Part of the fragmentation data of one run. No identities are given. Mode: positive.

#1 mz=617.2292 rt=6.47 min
617.2308:100 557.2153:6 532.6998:3 457.1909:3 454.1009:3 401.1245:3 377.2365:5 375.0321:5 361.2321:7 358.0148:4 357.1665:5 356.6632:3 336.1883:4 335.1884:11 324.1538:3 323.1481:4 321.2007:3 317.1777:16 302.0652:3 300.9858:7 264.9664:14 263.0603:3 259.0901:3 255.0506:3 246.9583:3 229.0852:3 182.9956:8 176.9514:5 164.9864:3 162.9374:4 152.9779:3 143.0065:3 140.9833:3 126.9743:3 124.9898:5 119.0864:4

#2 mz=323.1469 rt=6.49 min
323.1479:100 321.2433:4 321.2034:49 321.1432:5 300.0880:5 299.0865:14 297.1123:12 294.0786:3 292.1615:4 282.0801:11 281.0799:36 272.0697:3 271.0963:8 263.0651:3 260.0381:3 243.1065:4 242.1181:3 241.0466:8 239.0726:7 233.1406:7 229.0416:3 225.0893:6 223.1172:3 217.0465:5 215.0722:2 213.0560:6 212.0847:5 211.0738:7 203.0737:2 201.0632:2 199.1450:2 187.0403:5 183.1133:3 183.0809:2 165.0544:2 151.0521:2

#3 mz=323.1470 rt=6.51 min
323.1483:100 321.2047:25 315.9228:2 299.0900:4 298.0261:2 297.1101:4 295.0770:5 294.0797:17 292.0974:4 290.0800:4 282.0877:11 281.0814:43 271.0961:3 269.0796:3 268.0536:5 259.0953:2 255.0751:3 250.1377:2 243.0670:2 241.0510:5 239.0664:2 229.0518:3 227.0688:3 217.0488:3 213.0547:5 211.0752:3 206.0217:2 203.1808:2 197.0719:2 183.0816:2 179.9820:2 173.0620:3 165.1154:2 159.0748:2 153.0708:3 133.0298:2

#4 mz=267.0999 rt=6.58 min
267.1003:100 265.0750:5 251.2012:5 227.0833:7 193.1327:4 185.1278:3 176.1503:8 165.1616:7 163.0729:6 153.0896:6 135.0837:11 129.1231:6 117.0877:3 107.0875:9 95.0854:12 86.1048:7

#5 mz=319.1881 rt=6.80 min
319.1908:100 317.1714:12 289.1696:13 287.2170:11 281.0733:47 277.1102:12 269.1347:23 269.0750:8 263.1156:9 260.1031:14 259.7514:11 259.0994:54 256.0682:9 255.1307:23 241.1376:27 237.2156:12 229.1304:14 227.0662:10 223.0247:8 219.9337:9 215.1449:8 209.1309:9 198.0934:8 195.1047:10 188.1159:10 182.0517:15 181.1220:10 181.0515:11 174.0965:12 169.1195:10 163.0824:14 140.0308:13 132.0869:12 131.0042:7 101.0597:9 81.0669:8

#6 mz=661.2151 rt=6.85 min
661.2180:100 645.2042:15 644.2137:25 643.2065:72 617.2273:28 616.2108:20 615.2074:23 587.2177:16 576.2113:18 575.2026:28 574.2068:89 570.1850:17 557.2020:26 546.2117:18 540.1848:15 539.1941:22 530.2201:33 529.2023:15 511.2035:15 509.1795:18 502.2191:19 456.1797:14 429.1876:24 428.1877:20 414.1677:25 400.1544:27 333.2878:21 332.2899:21 331.2822:18 315.2750:17 314.2751:49 313.2718:22 241.2404:20 240.2408:23 239.2385:21 89.0613:15

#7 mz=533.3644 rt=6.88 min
533.3657:100 531.4077:1 531.3134:1 530.4059:1 513.3936:1 450.2219:1 420.6735:1 405.2990:1 353.2710:2 347.1716:1 335.2564:1 261.2224:2 259.0985:1 203.0503:1 177.1640:1 156.0363:1 131.0849:1 89.0585:1

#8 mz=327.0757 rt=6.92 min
327.0759:100 298.0366:4 297.0360:24 286.0421:3 285.0385:22 272.0300:6 271.0277:23 260.0337:4 259.0314:9 256.0020:2 254.9984:9 253.0222:4 241.9907:5 240.9880:12 240.0096:4 239.0095:29 228.9894:5 227.0106:3 225.0372:3 224.9960:4 216.9942:4 215.0132:2 212.9990:6 212.0331:3 211.0211:4 202.9823:5 198.0125:2 190.9830:2 187.0350:2 185.0129:3 183.0307:3 165.0298:3 155.0455:3 149.0246:2 141.0323:4 128.0296:3

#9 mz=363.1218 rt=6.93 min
363.1237:100 361.1455:26 361.0836:7 353.0919:7 352.0063:6 342.0314:6 337.1470:6 329.9773:8 325.0838:5 321.0359:6 304.9803:5 304.0161:8 288.9756:6 277.1506:7 277.0613:7 259.0994:14 247.0856:6 244.9856:6 238.9749:7 238.8611:7 228.1723:7 203.0089:5 196.0212:7 195.0151:7 191.1895:9 191.0941:7 191.0527:8 159.0758:7 155.9947:7 140.9874:7 133.0697:5 121.0666:5 110.0037:5 109.0351:11 105.0420:6 75.0401:8

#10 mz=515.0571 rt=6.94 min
497.0564:6 354.0900:15 353.0876:55 336.0932:3 335.0870:16 279.0882:5 262.0893:22 261.0873:100 244.0884:3 243.0853:28 233.1062:3 201.0600:4 187.0514:7 177.0739:4 173.0431:13 163.0656:10 161.0483:7 159.0358:8 149.0563:13 147.0411:5 145.0264:7 137.0625:5 135.0474:15 133.0322:7 131.0168:8 123.9749:5 123.0536:9 121.0389:16 119.0256:7 109.0455:13 107.0311:8 105.0161:4 95.0359:12 93.0218:5 81.0281:10 79.0138:4

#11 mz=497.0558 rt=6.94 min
497.0561:100 494.9296:8 493.9117:19 405.0586:8 367.0274:4 336.0870:8 335.0873:31 270.0722:5 269.0709:7 265.9427:5 264.9464:8 261.0868:12 258.9651:6 250.9408:6 237.0315:8 236.0281:13 203.0289:4 184.9998:5 182.9763:6 163.0626:9 157.9769:5 147.0393:4 144.9769:6 135.0482:8 133.0316:17 127.0099:5 126.9752:11 121.0403:8 107.0330:11 105.0161:5 102.9869:7 96.9769:5 95.0371:16 90.9929:10 84.9845:16 81.0291:11

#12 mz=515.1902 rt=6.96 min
497.1848:4 354.1814:12 353.1772:56 336.1736:7 335.1729:17 279.1640:5 262.1565:22 261.1544:100 259.0325:8 244.1507:5 243.1488:27 233.1629:4 201.1153:3 187.0991:5 184.0262:6 177.1216:3 173.0879:9 163.1056:10 161.0909:7 159.0766:7 149.0939:7 147.0790:5 137.0959:4 135.0824:14 133.0641:3 131.0532:4 124.0065:5 123.0856:14 121.0694:13 119.0556:4 109.0730:8 107.0567:5 104.0797:3 95.0610:14 93.0456:8 81.0493:10

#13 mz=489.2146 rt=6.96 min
489.2141:100 487.1347:2 487.0878:2 486.1972:2 486.1180:4 472.0713:3 471.0662:4 415.0146:3 394.0386:2 386.0000:2 343.0254:2 325.1134:2 315.0651:2 293.1534:2 292.1213:2 283.0664:3 271.9875:3 265.0131:8 260.0339:4 259.0296:12 256.9823:2 251.0032:4 245.0007:2 243.0415:4 234.0830:2 230.0307:2 229.0261:5 228.9931:4 204.9955:2 203.0151:2 189.0069:8 174.9922:2 149.0507:2 123.0468:3 109.0743:2 85.0787:2

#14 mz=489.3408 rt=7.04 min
489.3406:100 487.2655:1 486.2669:1 477.7469:1 471.1838:1 469.3691:1 356.1729:1 350.7097:1 349.1383:1 347.6749:2 347.1734:4 331.2853:3 314.2668:1 313.2740:10 295.3208:1 272.0621:1 265.0836:3 260.1019:1 259.0979:2 251.0675:1 239.2386:8 233.0652:1 229.0882:1 190.0575:1 189.0571:2 175.0360:1 173.0120:1 97.1017:1 89.0642:1

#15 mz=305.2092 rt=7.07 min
305.2115:100 303.0522:5 300.8949:3 290.0777:15 285.2183:3 285.0391:3 281.0734:5 277.0941:4 275.1960:7 272.0673:5 257.1923:4 252.0233:5 247.0264:3 246.1309:5 245.1183:3 241.1895:4 239.9192:4 237.0827:5 221.1450:4 217.0480:2 216.0506:3 211.0754:3 204.1352:3 203.1043:4 202.0866:3 194.0662:6 175.1517:4 175.0436:4 169.0875:3 159.1204:5 139.0781:3 119.0850:3 109.0943:6 101.1040:4 91.0524:5 79.0576:3

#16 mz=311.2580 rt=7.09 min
311.2621:100 302.0838:4 294.2902:4 283.1630:7 275.0812:5 271.1684:7 271.0219:5 267.0636:5 265.1590:7 257.0779:6 251.0710:9 248.0813:5 243.0679:5 241.0899:4 238.2241:5 236.1646:6 216.0788:4 205.0251:4 180.1027:4 163.1487:4 157.0172:4 155.0729:5 153.1275:5 131.0833:4 127.1107:4 125.0952:4 121.1036:4 111.1160:10 109.0620:4 98.1086:4 97.1018:21 95.0864:4 85.0630:4 84.9580:4 83.0886:4 81.0740:7

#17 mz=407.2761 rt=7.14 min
407.2761:100 405.2598:4 405.1785:3 405.1227:5 397.1213:3 391.2607:2 379.2185:2 373.2479:3 369.6674:2 368.1534:2 360.1791:2 316.1406:2 311.0961:2 303.0912:2 274.1706:2 265.0606:2 228.9192:2 223.1313:2 203.0846:2 191.1273:2 177.1102:2 169.1026:6 167.1044:4 167.0798:2 159.1164:5 157.1012:6 151.0747:2 149.0282:2 145.0984:3 128.0593:2 121.0623:2 109.1010:2 97.0661:2 95.0836:3 85.0629:2 81.0690:2

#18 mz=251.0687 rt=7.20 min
251.0708:100 247.0545:6 241.0846:8 234.1262:12 215.0673:8 214.1612:8 213.1602:11 210.0933:17 196.1117:15 192.9783:13 192.9243:9 191.0226:13 179.0506:16 163.0223:9 161.1341:12 153.0567:14 135.1156:16 105.0694:12 93.0686:14

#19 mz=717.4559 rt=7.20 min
717.4578:100 715.4503:8 715.3922:2 715.3470:3 714.9835:2 714.4276:3 702.3002:2 619.3876:2 605.3672:2 605.2945:2 596.2526:2 568.9492:2 566.2422:2 556.3756:3 555.3735:2 537.3615:3 456.3308:2 421.2204:2 407.2919:2 407.2443:12 394.2937:2 393.2605:3 389.2306:4 374.2430:2 367.1834:3 352.2159:3 351.2173:4 333.2080:9 333.1769:2 325.2168:2 309.0460:2 237.0546:2 145.1025:2 145.0262:2 131.0840:2 121.0993:2

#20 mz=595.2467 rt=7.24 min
595.2458:100 593.3596:3 593.2252:3 592.4093:11 592.3663:3 590.1442:3 535.2280:3 463.2247:4 387.2300:3 369.2359:5 361.0892:8 357.0190:4 349.1422:4 334.2147:4 332.2249:4 331.2180:14 331.0462:5 313.2053:11 313.0340:7 295.1925:12 285.1054:3 283.1216:3 282.9822:13 266.9842:3 264.9692:9 246.9565:8 228.9563:3 222.9568:6 204.9500:5 189.1718:4 182.9958:13 164.9852:4 136.9923:4 124.9906:8 121.0954:4 93.0692:3

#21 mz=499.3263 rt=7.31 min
499.3292:100 497.3380:35 497.2683:12 496.3415:81 496.2881:10 481.3628:11 460.7648:10 433.2130:9 416.7049:9 338.2684:15 337.3182:11 337.2695:63 327.1992:8 313.2772:8 275.0547:12 271.1364:18 264.2577:9 263.2372:18 259.0897:34 258.0777:14 243.0970:12 236.1496:61 199.1059:9 185.0810:15 184.0724:75 175.1463:11 145.1035:8 136.1201:12 127.0380:13 109.0982:18 104.1042:24 95.0839:11 90.9797:9 85.0973:8 85.0264:12 81.0687:16

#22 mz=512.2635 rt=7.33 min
512.2604:48 510.2350:15 509.3234:16 504.7613:15 504.2632:24 503.7589:70 503.2577:100 463.2248:18 454.7267:34 454.2228:94 447.2154:23 367.1826:28 366.1614:12 365.6599:14 365.1566:48 351.1849:19 349.1645:43 337.1647:15 333.2381:16 333.1729:11 332.1681:12 325.1210:12 315.1604:18 299.0920:19 285.0995:12 282.0754:12 281.0795:73 273.1032:12 269.1092:21 267.0993:15 255.0969:12 251.0657:21 199.0648:12 181.0821:12 159.0012:13 133.1003:15

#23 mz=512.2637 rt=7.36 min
512.2621:29 509.3209:35 504.2640:16 503.7600:41 503.2587:62 494.2589:11 455.2174:14 454.7273:27 454.2244:32 372.1886:14 367.1822:23 365.6528:20 365.1488:30 349.1669:28 349.1272:14 331.1582:16 316.1187:21 315.1609:13 303.1967:21 287.1148:15 285.0996:13 282.0792:23 281.0771:100 280.1107:15 273.0963:15 269.1065:24 267.0926:16 259.0915:29 251.0703:42 237.0900:15 185.0835:12 158.9932:11 135.1175:11 121.0984:13 81.0655:11 81.0545:11

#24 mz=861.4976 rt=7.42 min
861.4966:100 859.4804:6 858.4603:2 857.4671:1 848.5472:1 848.4380:1 788.5233:1 763.4203:2 749.4106:2 627.4730:1 626.4764:3 569.2833:1 561.2350:1 554.3033:1 553.3051:1 552.2876:3 551.2839:21 551.2133:1 540.3292:1 533.2672:1 483.2446:1 453.2087:1 439.2352:1 439.1969:1 349.2346:2 335.2570:1 333.2007:3 313.2747:1 275.1996:1 274.2165:1 251.0966:1 247.2119:1 243.0810:1 185.0424:1 159.1147:1 148.1157:1

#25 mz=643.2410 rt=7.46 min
643.2408:73 641.2870:9 615.2455:9 599.1984:6 598.2022:8 597.1998:14 572.2097:7 571.2082:24 570.2072:43 569.2061:100 543.2123:7 542.2144:20 541.2098:43 513.2153:8 497.1832:6 496.1789:9 483.1686:5 482.1613:7 481.1495:26 470.1861:8 469.1867:18 468.1777:13 467.1715:19 455.1658:5 454.1574:12 453.1534:19 442.2002:9 441.1950:21 440.1820:9 440.1385:9 439.1731:7 439.1401:14 438.1327:5 427.1709:5 426.1664:5 425.1590:10

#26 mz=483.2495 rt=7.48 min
483.2514:100 481.3174:6 481.2600:4 467.2633:3 455.9931:3 427.1202:3 364.1426:2 358.2536:2 357.2607:2 341.1291:2 336.2591:3 335.2614:16 313.2723:2 311.1786:3 304.2054:2 279.0298:2 259.0938:3 252.0792:4 248.1384:3 229.0777:2 229.0483:2 226.0726:2 223.0356:3 219.1767:2 211.1000:3 201.1623:2 194.9927:3 148.9975:30 140.1024:2 137.1310:3 133.1012:6 114.1395:2 103.0793:3 95.0843:3 83.0500:2 81.0680:2

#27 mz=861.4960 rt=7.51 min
861.4975:100 859.4814:13 858.4714:5 857.4630:8 763.4279:2 750.4144:1 749.4065:1 699.4536:1 623.3084:1 553.2866:1 552.2875:5 551.2817:24 551.2285:1 550.2637:1 549.2744:3 513.2715:2 454.2161:1 453.2149:1 439.1938:1 390.2430:1 389.2253:1 367.1755:1 335.2550:1 334.2005:1 333.2035:3 315.1066:1 269.1854:1 267.1610:1 243.0857:1 227.1276:1 215.1436:1 185.0415:1 159.1138:1 147.1185:1 145.0984:1 81.0352:1

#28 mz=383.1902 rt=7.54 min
383.1920:56 361.6946:6 361.1939:7 353.6793:2 314.1486:3 313.1421:10 271.0890:2 257.0796:4 245.1178:3 243.1191:5 176.1203:10 175.1193:100 159.0998:3 158.0944:6 130.0973:13 116.0718:3 87.0796:7 86.0707:3

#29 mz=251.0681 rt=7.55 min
251.0703:100 249.1894:8 246.9868:5 228.9705:7 227.0638:17 214.0544:9 210.9700:16 209.1203:11 207.2112:9 200.9793:12 198.0841:13 196.0962:13 196.0658:14 182.9847:14 165.0075:12 133.1005:15 121.1041:14 119.0845:13 102.0938:10 81.0687:14

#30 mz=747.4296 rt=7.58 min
747.4302:100 745.4650:2 745.4061:2 744.3744:2 744.2991:1 744.1918:1 677.3519:1 622.2812:1 599.3229:1 536.2864:2 535.2899:7 527.2355:2 514.2701:2 513.7638:2 513.7516:1 513.2730:7 465.1556:1 455.2161:1 454.2073:2 453.2075:7 423.2579:2 421.3414:1 412.2017:2 374.6592:2 373.2443:1 363.2439:2 361.2358:4 327.1519:2 318.2211:1 313.2714:2 296.0792:1 293.1613:2 287.1223:1 239.0692:1 169.0484:1 149.1325:2

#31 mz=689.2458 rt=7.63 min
689.2435:22 661.2504:4 647.2146:3 646.1992:4 645.2052:20 644.2054:56 643.2025:100 617.2020:7 616.2087:7 615.2048:12 604.2330:5 603.2402:9 602.2375:13 601.1961:4 571.1745:5 570.1785:5 557.2008:6 556.1889:4 540.1982:4 539.1898:18 537.1747:8 528.1548:6 527.1583:10 523.1608:4 509.1876:4 500.1688:3 499.1605:5 485.1653:4 484.1643:4 483.1657:11 455.1689:6 427.1796:4 400.1629:3 362.2389:12 361.2360:36 335.2578:6

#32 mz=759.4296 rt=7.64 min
759.4293:100 689.3572:1 661.3653:1 607.2717:1 598.3577:1 597.3694:1 558.3843:1 543.3494:1 537.2208:1 536.2996:2 536.2501:1 535.2827:7 513.7708:2 513.2679:4 500.1870:1 495.2130:1 481.2051:1 467.2118:1 466.2082:2 465.2054:12 464.2222:1 463.2090:1 443.1823:1 388.0084:1 367.1767:1 345.1696:1 281.1628:1 274.1838:1 261.2234:1 247.1269:1 244.0903:1 211.0723:1 185.1307:1 147.1187:2 135.1191:1 93.0700:1

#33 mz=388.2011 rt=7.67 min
386.2567:4 380.2021:15 379.6985:40 379.1947:100 373.0869:6 359.0786:7 356.0869:5 351.2464:5 349.1416:19 334.1718:5 333.1711:16 331.0814:16 315.1622:17 313.0607:4 300.1254:6 299.1166:50 282.1110:5 281.1058:27 277.2109:5 276.1306:5 263.0932:13 259.2073:7 259.1029:4 239.0951:5 219.1373:4 207.1320:6 199.0656:4 185.0477:5 170.9905:7 147.1150:6 135.1149:7 133.0990:4 119.0872:5 93.0700:4 91.0546:8 81.0729:4

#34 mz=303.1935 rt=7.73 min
303.1948:100 301.1309:3 297.0652:5 296.1743:3 290.0837:3 289.0899:5 286.0466:2 285.0502:2 281.0702:2 280.0822:7 276.0275:2 271.0781:24 269.1300:2 262.0786:15 260.2464:2 248.0367:2 246.0322:2 226.0676:2 221.0258:2 210.0658:2 190.1264:2 182.0733:4 173.1362:3 168.0455:2 167.1087:2 163.1168:3 152.0296:2 151.1532:2 150.0343:2 141.0271:2 133.1037:2 131.0844:3 119.0834:3 119.0151:2 95.0521:3 83.0941:2

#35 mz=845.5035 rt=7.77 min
845.5039:100 843.5007:3 775.4266:2 668.4930:5 627.4780:2 626.4789:4 623.3096:3 551.2839:12 536.2997:3 535.2861:4 525.2310:2 515.3185:3 509.1851:3 508.1826:34 507.1787:96 507.1102:3 390.2617:2 359.2293:2 335.2560:3 333.2007:2 331.1569:3 316.2300:2 275.2030:3 274.2185:4 269.1784:2 266.0847:4 265.0835:21 257.1874:2 243.0834:3

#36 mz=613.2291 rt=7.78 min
613.2302:78 610.2750:8 588.2340:8 587.2371:38 586.2369:70 585.2358:100 559.2124:7 558.2106:8 557.1931:10 541.1835:12 540.1971:43 539.1941:62 524.1740:8 511.1954:8 510.1556:7 509.1473:12 501.2171:5 497.1513:6 496.1807:7 493.1973:6 481.1535:8 467.1300:6 466.1295:8 457.1864:12 456.1894:6 444.1634:7 442.1686:27 441.1489:5 429.1770:8 414.1664:10 400.1500:13 399.1485:7 384.1140:7 376.1119:9 375.1080:15 223.0975:5

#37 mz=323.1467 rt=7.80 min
323.1477:100 321.1386:8 313.1230:4 299.0899:5 297.1145:6 285.1077:5 283.0915:6 282.0830:5 281.0771:20 277.1147:4 269.1271:6 269.0817:4 267.1050:4 265.0930:6 263.1692:4 259.0847:5 255.0731:5 253.0449:4 251.0766:4 241.0492:6 239.0694:17 236.1082:4 229.0520:6 227.0759:7 224.0449:5 222.9060:5 222.0719:4 211.0815:4 175.1167:3 169.1023:4 165.0704:6 155.0866:5 136.0993:4 129.0795:5 97.0663:3 94.1151:4

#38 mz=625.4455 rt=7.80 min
625.4545:41 623.2951:85 622.0294:100 621.8911:16 607.2595:27 606.2555:29 605.2206:27 593.2354:30 543.3640:18 538.2576:21 531.2029:18 513.2679:16 511.7516:16 510.2779:24 507.2553:28 502.2177:16 468.1804:18 447.2141:26 430.1500:19 429.2097:18 421.2359:27 392.2092:17 390.2398:18 339.0885:17 327.1380:16 319.2228:20 248.0443:18 220.0605:16 213.1013:19 193.0600:15 187.1520:16 183.0876:15 149.1006:18 101.0719:18 97.1021:16 81.0714:19

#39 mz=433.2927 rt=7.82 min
433.2909:100 431.3343:8 431.2450:9 422.7488:6 422.2244:4 418.1746:5 413.2716:5 406.1357:7 401.3016:4 387.2480:24 370.2363:4 369.2372:23 368.1839:7 349.1696:11 340.8264:4 340.1694:6 331.1602:4 315.1029:5 310.1118:7 307.7005:5 306.2813:4 295.0656:5 280.0590:4 276.1329:5 266.1286:4 259.2153:5 243.0825:4 233.0475:5 222.8730:4 211.0651:4 208.0532:4 191.0949:5 183.0342:5 171.0796:4 169.0302:4 161.0638:4

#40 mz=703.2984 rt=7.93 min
703.3019:25 701.4611:100 686.2922:2 685.2903:7 657.2200:6 599.2815:2 584.2593:5 555.2714:2 539.1947:3 527.2288:2 497.2551:2 480.2214:2 431.2434:2 423.2138:3 409.2069:2 408.2453:2 407.2423:8 373.2328:2 352.2184:2 351.2117:6 317.2037:4 203.1815:2 133.0942:2

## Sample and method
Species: Citrus sinensis
MS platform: maXis 4G
Preparation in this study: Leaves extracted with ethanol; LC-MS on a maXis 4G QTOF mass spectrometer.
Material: leaf
Extract: ethanol
Method: maXis 4G LC-MS
Study: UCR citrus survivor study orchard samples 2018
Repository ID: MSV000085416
